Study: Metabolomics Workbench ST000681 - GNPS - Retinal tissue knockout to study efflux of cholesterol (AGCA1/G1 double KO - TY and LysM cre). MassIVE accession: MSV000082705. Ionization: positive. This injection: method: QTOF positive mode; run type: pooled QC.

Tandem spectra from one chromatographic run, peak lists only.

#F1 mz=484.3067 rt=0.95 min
"Peak m/z","I"
"88.1126","23"
"327.2007","3"
"389.3384","5"
"403.3577","21"
"413.3423","17"
"431.3517","30"
"439.2004","13"
"449.3612","26"
"455.1690","14"
"455.2552","100"
"467.3231","5"
"467.3714","27"
"484.3076","84"

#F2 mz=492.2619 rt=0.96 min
"Peak m/z","I"
"59.0623","7"
"88.1122","9"
"184.0721","20"
"307.1097","6"
"363.1732","10"
"389.3413","8"
"403.3562","33"
"413.3426","26"
"419.2361","10"
"431.3524","44"
"449.3629","41"
"455.2545","40"
"467.3172","7"
"467.3686","41"
"474.2984","5"
"475.2949","15"
"484.3101","100"
"484.3893","17"

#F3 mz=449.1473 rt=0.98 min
"Peak m/z","I"
"133.0636","3"
"337.0241","13"
"337.1768","4"
"355.1155","3"
"355.2919","5"
"365.1368","100"
"365.2495","5"
"372.2022","9"
"372.3107","83"
"393.0869","31"
"449.1518","32"

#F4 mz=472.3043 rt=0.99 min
"Peak m/z","I"
"88.1124","21"
"133.0646","9"
"260.9929","10"
"303.1579","11"
"337.0244","35"
"365.1345","100"
"372.1956","7"
"372.3098","100"
"389.3397","7"
"393.0831","74"
"419.3522","10"
"431.3459","7"
"437.3269","7"
"449.1505","74"
"449.1914","10"
"449.2624","8"
"449.2955","7"
"449.3451","35"

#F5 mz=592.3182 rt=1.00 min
"Peak m/z","I"
"88.1123","5"
"285.2435","8"
"365.1371","5"
"372.3116","5"
"393.0862","6"
"408.1929","3"
"431.2175","48"
"449.1520","5"
"455.3415","7"
"472.2946","8"
"472.3445","5"
"490.2921","100"
"490.3571","55"
"512.4181","5"
"592.3124","29"

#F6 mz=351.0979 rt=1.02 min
"Peak m/z","I"
"133.0630","4"
"149.0216","6"
"163.0747","54"
"245.2266","6"
"253.2535","6"
"263.2345","8"
"281.2436","6"
"299.2572","100"
"302.1417","10"
"316.1837","3"
"316.2028","3"
"316.2793","5"
"343.1404","4"
"343.1697","7"
"343.2290","12"

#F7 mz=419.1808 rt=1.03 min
"Peak m/z","I"
"59.0631","3"
"133.0655","5"
"149.0195","8"
"163.0753","10"
"253.2530","5"
"281.2429","5"
"299.2589","55"
"302.1444","5"
"343.1729","3"
"343.2280","10"
"351.0994","9"
"351.2050","3"
"351.2499","11"
"407.1838","76"
"407.2243","4"
"407.2906","6"
"407.3159","5"
"419.1825","100"

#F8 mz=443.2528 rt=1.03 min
"Peak m/z","I"
"59.0628","20"
"163.0714","4"
"299.2601","31"
"343.1569","3"
"407.1822","41"
"407.2876","5"
"419.1858","100"
"419.2750","6"
"419.3198","9"
"426.3187","6"

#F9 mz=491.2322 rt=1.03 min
"Peak m/z","I"
"59.0632","11"
"163.0721","4"
"299.2566","27"
"343.1722","6"
"351.0972","8"
"351.2021","3"
"389.3462","8"
"407.1817","49"
"407.2899","3"
"419.1861","100"
"426.3203","5"
"432.2127","4"
"443.2099","4"
"443.2366","5"
"443.2628","22"
"443.2977","4"
"443.3374","18"
"491.2325","17"

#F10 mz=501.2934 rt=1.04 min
"Peak m/z","I"
"59.0628","15"
"119.0838","8"
"299.2526","27"
"389.3516","13"
"407.1823","46"
"419.1874","100"
"419.3229","8"
"432.2256","13"
"443.2542","32"
"443.3449","18"
"473.3627","7"
"484.3536","8"
"491.2209","14"
"491.2479","16"
"491.2974","31"
"491.3574","32"
"491.3821","17"
"501.2879","35"

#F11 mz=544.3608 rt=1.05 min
"Peak m/z","I"
"88.1130","10"
"177.1112","4"
"184.0732","95"
"185.0753","6"
"371.2300","14"
"407.1789","7"
"419.1802","19"
"443.3364","4"
"475.3738","4"
"491.2847","4"
"491.3670","9"
"493.3906","14"
"501.2891","10"
"501.3685","13"
"511.3907","29"
"526.3276","6"
"528.3245","10"
"528.4078","100"

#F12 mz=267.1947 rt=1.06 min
"Peak m/z","I"
"57.0723","4"
"98.9846","100"
"119.0826","5"
"133.0641","10"
"149.0216","24"
"149.0589","9"
"155.0453","42"
"163.0801","5"
"175.1359","5"
"189.1531","8"
"211.1090","21"
"233.1240","7"
"233.1904","6"
"251.0481","5"
"251.1215","6"
"251.1412","6"
"251.1863","28"
"251.2112","7"

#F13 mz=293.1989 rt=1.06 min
"Peak m/z","I"
"101.0615","4"
"147.1169","7"
"149.0218","61"
"150.0259","91"
"151.0287","100"
"155.0500","9"
"181.0444","4"
"206.0885","4"
"207.0879","16"
"211.1084","11"
"245.2273","7"
"251.0960","3"
"251.1842","8"
"267.1717","26"
"281.1672","13"
"281.2035","7"
"281.2486","15"
"293.2031","6"

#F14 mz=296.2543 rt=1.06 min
"Peak m/z","I"
"59.0507","3"
"121.0295","4"
"149.0233","100"
"150.0272","5"
"151.0273","6"
"205.0851","11"
"251.1903","4"
"267.1728","3"
"279.1660","17"
"296.2557","7"

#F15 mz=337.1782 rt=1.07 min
"Peak m/z","I"
"59.0626","62"
"133.0653","8"
"149.0239","4"
"256.2627","25"
"279.1718","4"
"296.2522","4"
"300.2850","3"
"318.3005","100"
"321.2408","64"

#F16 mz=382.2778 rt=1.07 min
"Peak m/z","I"
"59.0520","7"
"87.0453","8"
"101.0581","5"
"115.0745","7"
"133.0670","7"
"187.1098","4"
"231.1602","5"
"256.2652","20"
"300.2858","5"
"318.3009","100"
"321.2385","67"
"337.1375","6"
"337.1808","6"
"337.2134","9"
"337.2344","11"
"347.2417","6"
"365.2255","4"
"382.2756","20"

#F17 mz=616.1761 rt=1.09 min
"Peak m/z","I"
"184.0721","17"
"476.3143","4"
"483.2482","8"
"494.3226","41"
"515.3176","4"
"515.3588","3"
"524.3113","6"
"525.1849","3"
"542.3249","100"
"616.1782","32"

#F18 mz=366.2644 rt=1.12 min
"Peak m/z","I"
"88.1124","100"
"149.0231","20"
"205.0865","10"
"301.1404","35"
"313.1405","9"
"335.1258","66"
"366.2617","12"

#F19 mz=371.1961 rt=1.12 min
"Peak m/z","I"
"59.0622","100"
"129.0545","4"
"149.0231","13"
"157.0995","4"
"205.0874","9"
"279.0938","14"
"283.1617","9"
"301.1390","49"
"313.1437","16"
"335.1265","89"
"335.2194","4"
"366.1422","4"
"366.1756","3"
"366.2152","6"
"366.2386","6"
"366.2672","20"
"366.3079","3"
"371.1985","26"

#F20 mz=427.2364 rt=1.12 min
"Peak m/z","I"
"59.0626","67"
"119.0850","6"
"149.0248","9"
"185.1270","9"
"205.0855","12"
"279.1019","8"
"301.1411","52"
"313.1452","12"
"335.1277","100"
"366.1428","11"
"366.2393","8"
"366.2634","17"
"366.2956","9"
"371.1634","7"
"371.1985","36"
"371.2472","12"
"371.2737","7"
"427.2372","53"

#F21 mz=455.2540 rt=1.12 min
"Peak m/z","I"
"59.0624","100"
"145.0988","3"
"301.1418","18"
"313.1414","5"
"335.1259","30"
"366.2205","5"
"366.2654","9"
"366.2964","4"
"371.1921","9"
"371.2264","4"
"371.3126","5"
"427.1549","3"
"427.2414","35"
"427.2947","4"
"427.3189","6"
"427.3528","5"
"455.2489","18"

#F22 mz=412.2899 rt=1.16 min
"Peak m/z","I"
"59.0509","6"
"199.0729","22"
"233.1764","7"
"239.1506","9"
"299.1604","34"
"310.2303","6"
"327.0800","7"
"367.2665","19"
"379.2966","12"
"383.3299","39"
"384.3289","13"
"395.2595","17"
"396.2555","9"
"396.3283","15"
"399.2044","17"
"399.2525","100"
"399.3291","33"
"412.2924","28"

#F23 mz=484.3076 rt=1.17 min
"Peak m/z","I"
"88.1119","4"
"283.1750","5"
"327.1998","5"
"403.3591","8"
"409.2856","4"
"413.3472","9"
"421.3719","6"
"423.3300","14"
"424.3417","100"
"426.2990","4"
"426.3498","9"
"431.3510","17"
"435.1573","8"
"440.2909","16"
"440.3260","9"
"440.3561","14"
"449.3644","13"
"467.3674","28"

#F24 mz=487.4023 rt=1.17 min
"Peak m/z","I"
"283.1740","8"
"389.3377","10"
"403.3560","20"
"409.2810","8"
"413.3370","19"
"423.3313","14"
"424.3419","100"
"426.3451","13"
"431.3595","27"
"435.1719","13"
"440.2899","20"
"440.3177","9"
"440.3496","14"
"449.3607","19"
"467.3237","9"
"467.3685","44"
"484.3269","50"
"484.3890","33"

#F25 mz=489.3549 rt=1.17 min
"Peak m/z","I"
"119.0842","10"
"403.3564","14"
"413.3406","9"
"421.3693","8"
"424.3420","96"
"426.3479","13"
"431.3515","22"
"440.2868","17"
"440.3184","11"
"440.3543","14"
"449.3607","25"
"452.3781","10"
"467.3189","12"
"467.3618","31"
"484.3329","33"
"484.3717","34"
"487.3427","40"
"489.3518","100"

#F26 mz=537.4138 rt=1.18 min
"Peak m/z","I"
"403.3577","13"
"416.2182","10"
"416.3731","8"
"423.3343","9"
"424.3403","43"
"431.3463","11"
"440.2937","8"
"440.3443","8"
"467.3694","27"
"484.3293","16"
"484.3761","18"
"487.3415","29"
"487.3826","8"
"489.2587","7"
"489.3483","100"
"502.3943","7"
"519.3903","7"
"537.4180","10"

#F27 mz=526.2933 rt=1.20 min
"Peak m/z","I"
"184.0728","13"
"311.2585","5"
"385.2717","32"
"397.1994","15"
"457.2309","46"
"464.3138","8"
"467.2737","6"
"482.3236","89"
"508.2874","9"
"516.3055","100"
"526.2935","80"

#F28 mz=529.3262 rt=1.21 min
"Peak m/z","I"
"59.0624","5"
"184.0714","4"
"311.2522","3"
"354.2810","3"
"385.2720","34"
"397.2023","9"
"457.2300","24"
"464.3252","3"
"467.2757","9"
"482.3252","49"
"491.3755","3"
"508.2815","10"
"516.3066","64"
"526.2911","100"
"526.3537","23"
"529.3284","19"

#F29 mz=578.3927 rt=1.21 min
"Peak m/z","I"
"184.0726","16"
"502.3293","5"
"507.2489","15"
"520.3395","100"
"544.3394","8"
"566.3235","29"
"578.3937","12"

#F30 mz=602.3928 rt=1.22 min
"Peak m/z","I"
"184.0722","17"
"520.3391","38"
"526.3273","4"
"531.2458","17"
"544.3387","100"
"566.3223","5"
"578.3909","3"
"590.3209","31"
"602.3925","16"

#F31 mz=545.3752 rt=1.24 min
"Peak m/z","I"
"104.1071","14"
"105.1100","4"
"124.9998","3"
"146.9809","3"
"184.0731","80"
"185.0758","21"
"337.2730","6"
"483.2505","73"
"527.3333","31"
"542.3239","100"
"543.6129","4"

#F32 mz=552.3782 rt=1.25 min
"Peak m/z","I"
"184.0733","28"
"185.0765","7"
"483.2458","3"
"494.3249","14"
"527.3341","12"
"542.3179","4"
"545.3458","100"

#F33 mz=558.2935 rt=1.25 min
"Peak m/z","I"
"184.0739","14"
"494.3262","25"
"499.2242","10"
"527.3370","10"
"542.3179","5"
"545.3458","100"
"552.3707","4"
"558.2972","46"

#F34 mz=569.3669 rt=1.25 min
"Peak m/z","I"
"104.1085","11"
"125.0005","4"
"184.0734","73"
"185.0757","16"
"494.3256","27"
"499.2246","19"
"527.3371","12"
"542.3222","5"
"545.3444","100"
"551.3306","29"
"552.3760","4"
"558.2971","79"
"558.4211","11"

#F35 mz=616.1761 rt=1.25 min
"Peak m/z","I"
"184.0726","17"
"185.0769","4"
"494.3250","3"
"545.3435","13"
"551.3325","6"
"558.2966","10"
"569.3455","100"
"616.1791","20"

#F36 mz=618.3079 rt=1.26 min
"Peak m/z","I"
"104.1076","3"
"184.0742","6"
"473.2004","3"
"499.2164","4"
"502.2592","5"
"545.3457","13"
"551.3356","8"
"557.1650","7"
"558.2892","21"
"569.3439","100"
"616.1808","50"
"618.3077","87"

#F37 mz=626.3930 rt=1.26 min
"Peak m/z","I"
"184.0725","11"
"337.2032","4"
"473.1920","3"
"499.2140","5"
"502.2576","10"
"545.3469","4"
"550.3310","3"
"551.3316","4"
"558.2886","22"
"568.3377","71"
"569.3430","76"
"616.1785","29"
"618.1895","6"
"618.3088","100"
"626.3849","6"

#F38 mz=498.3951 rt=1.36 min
"Peak m/z","I"
"124.9994","4"
"133.0858","4"
"184.0727","100"
"185.0759","48"
"186.0778","36"
"327.2028","12"
"480.3354","9"
"481.3778","8"

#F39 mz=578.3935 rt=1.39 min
"Peak m/z","I"
"184.0730","13"
"502.3307","6"
"520.3409","100"
"544.3417","8"
"578.3952","12"

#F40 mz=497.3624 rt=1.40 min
"Peak m/z","I"
"124.9997","4"
"184.0730","100"
"185.0761","33"
"400.3441","18"
"431.1750","13"
"479.3326","9"

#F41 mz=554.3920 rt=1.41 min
"Peak m/z","I"
"184.0731","45"
"483.2503","58"
"496.3408","100"
"518.3230","5"
"542.3242","82"
"554.3942","15"

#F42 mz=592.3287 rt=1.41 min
"Peak m/z","I"
"184.0734","53"
"478.3297","4"
"483.2489","24"
"496.3420","100"
"533.2619","15"
"542.3231","37"
"554.3935","11"

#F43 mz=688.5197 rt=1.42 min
"Peak m/z","I"
"89.0604","1"
"133.0860","5"
"177.1115","3"
"184.0737","2"
"221.1374","1"
"265.1646","1"
"415.2530","1"
"459.2839","1"
"483.2488","3"
"496.3417","14"
"503.3074","17"
"533.2650","5"
"542.3232","5"
"554.3995","2"
"592.3374","13"
"629.3427","1"
"671.4992","2"
"688.5225","100"

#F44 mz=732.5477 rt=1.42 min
"Peak m/z","I"
"133.0856","5"
"177.1116","4"
"496.3427","2"
"503.3076","12"
"547.3329","14"
"592.3394","2"
"688.4188","2"
"688.5236","62"
"732.5492","100"

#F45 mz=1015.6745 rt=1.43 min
"Peak m/z","I"
"496.3432","5"
"503.3080","3"
"518.3182","3"
"519.3273","3"
"520.3402","6"
"547.3321","12"
"688.5212","21"
"732.5515","90"
"1015.6746","100"

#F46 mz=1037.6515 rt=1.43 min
"Peak m/z","I"
"496.3405","3"
"518.3243","13"
"519.3252","6"
"520.3389","4"
"542.3214","9"
"688.5214","3"
"732.5483","18"
"1015.6764","64"
"1037.6597","100"

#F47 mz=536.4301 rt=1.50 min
"Peak m/z","I"
"124.9995","14"
"184.0729","100"
"313.2740","14"
"419.2578","4"
"478.3294","22"
"496.3419","23"
"501.3946","12"
"519.4057","7"

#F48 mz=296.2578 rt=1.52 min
"Peak m/z","I"
"121.0282","5"
"149.0229","100"
"205.0841","12"
"279.1613","11"

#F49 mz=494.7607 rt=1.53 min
"Peak m/z","I"
"149.0233","21"
"163.1479","5"
"205.0839","8"
"207.1718","7"
"279.1628","8"
"284.1823","5"
"291.2340","19"
"296.2498","5"
"349.3379","8"
"367.3583","12"
"397.3433","16"
"415.3584","81"
"425.2985","8"
"425.3495","9"
"433.3690","71"
"451.3703","11"
"469.3093","5"
"469.3909","100"

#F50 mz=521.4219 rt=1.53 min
"Peak m/z","I"
"104.1076","12"
"149.0254","11"
"184.0727","57"
"185.0755","16"
"279.1602","16"
"291.2282","17"
"349.3435","12"
"367.3541","9"
"397.3543","11"
"415.3599","53"
"433.3691","72"
"451.3875","22"
"461.2429","12"
"462.2606","30"
"469.3333","12"
"469.3863","100"
"503.4003","15"
"521.4193","97"

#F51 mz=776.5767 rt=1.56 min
"Peak m/z","I"
"177.1120","3"
"415.2555","5"
"459.2805","24"
"594.3120","3"
"600.4691","20"
"627.4684","3"
"644.4944","100"
"776.5735","14"

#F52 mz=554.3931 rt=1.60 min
"Peak m/z","I"
"184.0736","15"
"478.3316","8"
"496.3413","100"
"554.3958","13"

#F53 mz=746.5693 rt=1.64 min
"Peak m/z","I"
"133.0850","4"
"177.1112","3"
"221.1392","1"
"496.3400","3"
"502.3485","1"
"512.4180","2"
"517.3694","19"
"518.3261","1"
"547.3297","18"
"649.4479","24"
"729.5245","1"
"746.5630","100"

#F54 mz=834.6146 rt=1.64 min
"Peak m/z","I"
"133.0850","3"
"177.1118","3"
"517.3707","4"
"547.3358","11"
"635.3858","10"
"649.4528","5"
"746.5654","88"
"834.6175","100"

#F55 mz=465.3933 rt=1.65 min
"Peak m/z","I"
"59.0642","6"
"163.1503","4"
"164.1503","4"
"206.1630","3"
"223.1691","15"
"224.1722","12"
"282.2804","9"
"313.2747","95"
"393.2377","5"
"412.3321","6"
"430.3397","7"
"436.2822","22"
"448.3456","13"
"454.2953","100"

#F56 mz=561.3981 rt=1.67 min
"Peak m/z","I"
"184.0730","11"
"185.0759","4"
"186.0765","6"
"478.3319","6"
"481.3360","8"
"496.3389","14"
"499.3491","98"
"561.4022","100"

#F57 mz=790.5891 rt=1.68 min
"Peak m/z","I"
"133.0850","4"
"177.1121","3"
"496.3360","2"
"499.3475","15"
"561.3134","6"
"561.4038","40"
"591.3569","12"
"790.5903","100"

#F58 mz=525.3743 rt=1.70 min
"Peak m/z","I"
"124.9992","7"
"184.0728","100"
"185.0753","5"
"186.0773","6"
"339.2905","8"
"445.2730","4"
"504.3455","30"
"507.3548","4"
"522.3572","87"

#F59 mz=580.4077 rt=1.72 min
"Peak m/z","I"
"184.0730","12"
"485.2669","7"
"504.3466","6"
"522.3576","100"
"544.3409","7"
"580.4122","13"

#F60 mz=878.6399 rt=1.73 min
"Peak m/z","I"
"184.0725","12"
"504.3481","8"
"522.3575","100"
"580.4131","9"
"679.4136","7"
"878.6456","84"

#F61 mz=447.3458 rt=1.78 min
"Peak m/z","I"
"133.0842","7"
"151.0976","3"
"177.1114","5"
"195.1217","100"
"363.3126","52"
"380.3345","23"
"447.3434","6"

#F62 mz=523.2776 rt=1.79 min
"Peak m/z","I"
"104.1073","15"
"105.1103","5"
"124.9994","4"
"184.0731","100"
"185.0758","23"
"340.2927","4"
"492.3493","3"
"505.3504","43"
"510.3596","34"
"521.6974","4"

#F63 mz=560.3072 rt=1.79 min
"Peak m/z","I"
"146.9821","5"
"184.0732","5"
"327.2902","11"
"473.2643","45"
"501.2424","6"
"505.3497","10"
"523.3600","60"
"532.3399","100"
"560.3124","50"

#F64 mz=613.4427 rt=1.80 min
"Peak m/z","I"
"327.2907","8"
"335.1293","9"
"473.2661","37"
"501.2412","17"
"505.3513","8"
"523.3600","64"
"532.3386","98"
"560.3102","100"
"560.4019","3"
"578.4881","11"
"613.4435","41"

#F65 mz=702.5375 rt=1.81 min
"Peak m/z","I"
"89.0600","1"
"133.0854","5"
"177.1113","3"
"221.1376","1"
"265.1641","1"
"415.2563","1"
"459.2818","5"
"503.3082","17"
"615.4843","1"
"642.3111","1"
"658.5139","21"
"685.5081","3"
"700.3022","1"
"702.5392","100"

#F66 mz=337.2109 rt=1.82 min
"Peak m/z","I"
"59.0624","100"
"151.0950","73"
"152.0991","10"
"319.2848","19"
"320.2882","7"
"337.2098","12"

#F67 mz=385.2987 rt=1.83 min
"Peak m/z","I"
"59.0619","2"
"151.0960","12"
"152.0976","2"
"189.0073","1"
"279.0933","1"
"319.2820","7"
"320.2860","5"
"325.2134","8"
"336.1255","1"
"336.3114","4"
"337.1179","1"
"337.1459","1"
"337.1673","1"
"337.2126","11"
"337.2386","1"
"337.3129","6"
"368.2697","6"
"385.2938","100"

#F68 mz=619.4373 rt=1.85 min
"Peak m/z","I"
"415.2560","26"
"614.4854","100"
"619.4408","78"

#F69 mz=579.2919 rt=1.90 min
"Peak m/z","I"
"133.0862","3"
"177.1115","3"
"301.1417","61"
"371.2282","35"
"511.2809","7"
"512.3651","4"
"553.4333","6"
"570.3561","11"
"570.4603","100"
"579.2982","24"

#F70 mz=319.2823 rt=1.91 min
"Peak m/z","I"
"56.9679","6"
"119.0205","3"
"133.1021","6"
"149.0208","6"
"150.0236","6"
"150.0312","4"
"151.0275","14"
"151.0924","4"
"281.1339","10"
"281.1617","4"
"292.9834","3"
"298.2299","6"
"298.2758","100"

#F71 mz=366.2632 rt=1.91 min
"Peak m/z","I"
"88.1122","100"
"101.0601","5"
"298.2764","35"
"319.1940","26"
"337.2055","58"
"355.2142","3"
"366.2683","13"

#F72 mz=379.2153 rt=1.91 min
"Peak m/z","I"
"298.2757","12"
"319.1954","56"
"337.2057","100"
"338.2104","3"
"366.2628","7"

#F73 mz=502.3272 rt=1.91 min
"Peak m/z","I"
"104.1066","4"
"298.2756","9"
"319.1957","44"
"337.2057","100"
"338.2137","3"
"379.2501","5"
"443.2521","40"
"459.2513","4"
"502.3254","91"

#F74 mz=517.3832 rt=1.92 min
"Peak m/z","I"
"298.2748","6"
"319.1948","19"
"337.2035","60"
"366.2624","3"
"379.2237","3"
"379.2520","3"
"443.2552","51"
"458.2878","4"
"459.2466","6"
"502.3225","100"
"517.3821","59"
